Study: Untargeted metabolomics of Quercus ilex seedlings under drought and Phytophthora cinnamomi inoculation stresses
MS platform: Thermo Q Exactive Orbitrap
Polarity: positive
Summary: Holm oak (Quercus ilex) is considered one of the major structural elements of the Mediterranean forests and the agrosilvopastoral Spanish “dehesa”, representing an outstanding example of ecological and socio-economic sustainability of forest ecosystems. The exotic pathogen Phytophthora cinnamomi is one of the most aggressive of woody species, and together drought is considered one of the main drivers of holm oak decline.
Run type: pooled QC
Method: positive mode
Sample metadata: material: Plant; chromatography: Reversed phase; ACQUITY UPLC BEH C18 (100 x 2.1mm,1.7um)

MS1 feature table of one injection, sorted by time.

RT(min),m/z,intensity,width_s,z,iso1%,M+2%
8.87,297.182,1.3e6,4,-,-,-
8.87,310.235,1.0e6,4,-,-,-
8.87,275.200,9.4e5,5,-,-,-
8.88,173.078,1.1e6,86,-,-,-
8.89,70.980,1.3e6,93,-,-,-
8.89,379.245,1.3e6,4,-,-,-
8.89,345.239,1.1e6,11,1,24,-
8.91,103.006,3.9e6,82,-,-,-
8.91,817.433,2.5e6,3,1,49,-
8.91,140.068,1.9e6,13,-,-,-
8.92,487.341,1.5e6,4,1,32,-
8.92,469.330,1.4e6,4,1,34,-
8.93,294.206,8.1e6,3,-,-,-
8.93,221.117,7.6e6,3,-,-,-
8.93,471.346,6.4e6,4,1,27,-
8.93,539.282,4.7e6,6,1,30,-
8.93,635.414,4.3e6,3,1,39,-
8.93,814.493,3.4e6,3,1,45,-
8.93,881.419,3.3e6,4,1,44,-
8.93,249.182,3.1e6,4,-,-,-
8.93,325.271,2.9e6,5,1,14,-
8.93,797.467,2.3e6,3,-,-,-
8.93,277.179,2.1e6,3,-,-,-
8.93,203.106,1.5e6,3,-,-,-
8.93,161.096,1.3e6,3,-,-,-
8.93,336.252,1.2e6,4,-,-,-
8.93,205.158,1.2e6,3,-,-,-
8.93,331.187,1.0e6,4,-,-,-
8.93,205.195,9.3e5,6,-,-,-
8.95,513.339,1.9e6,3,1,32,-
8.95,532.311,1.5e6,5,1,26,-
8.95,241.177,1.3e6,4,-,-,-
8.95,295.224,8.7e5,4,-,-,-
8.96,101.008,2.6e6,103,-,-,-
8.97,359.239,6.7e6,3,-,-,-
8.97,354.284,4.6e6,3,-,-,-
8.97,415.211,4.2e6,3,-,-,-
8.97,149.096,3.0e6,3,-,-,-
8.97,145.954,1.1e6,107,-,-,-
8.97,655.381,9.1e5,2,-,-,-
8.97,103.075,8.9e5,5,-,-,-
8.99,657.396,6.4e6,4,1,49,-
8.99,91.052,4.9e6,4,-,-,-
9.00,76.074,4.4e6,3,-,-,-
9.00,212.237,3.9e6,3,-,-,-
9.00,79.075,2.6e6,9,-,-,-
9.00,134.096,1.9e6,3,-,-,-
9.00,735.362,1.7e6,9,1,54,-
9.00,668.436,1.6e6,3,-,-,-
9.00,76.324,1.5e6,3,-,-,-
9.00,306.791,1.4e6,3,-,-,-
9.00,116.988,1.2e6,6,-,-,-
9.00,76.199,1.1e6,3,-,-,-
9.01,553.298,1.3e6,4,-,-,-
9.01,303.195,1.3e6,6,-,-,-
9.03,249.182,3.9e6,5,-,-,-
9.03,333.203,2.7e6,5,1,24,-
9.03,363.250,1.1e6,5,-,-,-
9.03,469.330,1.0e6,3,-,-,-
9.04,383.276,5.8e6,4,-,-,-
9.04,671.375,4.9e6,3,1,42,-
9.05,263.198,4.0e6,6,1,15,-
9.05,241.177,2.6e6,3,-,-,-
9.05,241.216,2.4e6,7,1,19,-
9.05,183.135,1.0e6,3,-,-,-
9.07,292.224,2.0e6,5,1,16,-
9.08,349.271,1.0e6,4,-,-,-
9.09,453.335,5.9e6,4,1,35,-
9.09,489.357,3.1e6,3,-,-,-
9.09,272.258,1.7e6,3,-,-,-
9.09,471.346,1.7e6,5,-,-,-
9.11,290.284,5.2e6,3,-,-,-
9.11,539.282,3.1e6,13,1,27,-
9.12,553.297,2.5e6,3,1,31,-
9.12,803.454,2.3e6,3,1,46,-
9.12,140.068,2.2e6,28,-,-,-
9.12,269.172,1.5e6,3,-,-,-
9.14,235.169,6.4e6,3,1,14,-
9.14,337.074,3.6e6,11,1,20,14
9.14,257.151,1.0e6,3,-,-,-
9.15,338.266,2.7e6,2,-,-,-
9.15,331.187,1.7e6,4,-,-,-
9.16,277.179,7.5e6,3,1,17,-
9.16,261.182,1.4e6,4,-,-,-
9.16,161.096,1.4e6,4,-,-,-
9.16,203.106,9.0e5,3,-,-,-
9.19,437.193,4.1e6,3,1,29,-
9.19,369.297,2.9e6,4,1,23,-
9.19,365.266,2.0e6,10,1,24,-
9.20,125.986,8.3e6,15,-,-,-
9.20,281.208,1.1e6,4,-,-,-
9.22,478.321,1.9e6,3,-,-,-
9.23,343.295,4.3e6,3,1,18,-
9.23,365.277,4.0e6,4,-,-,-
9.23,249.184,2.4e6,3,-,-,-
9.23,271.166,1.6e6,5,-,-,-
9.23,261.124,1.1e6,3,-,-,-
9.23,119.085,9.0e5,4,-,-,-
9.24,345.203,7.5e6,3,-,-,-
9.24,351.286,6.1e6,3,1,26,-
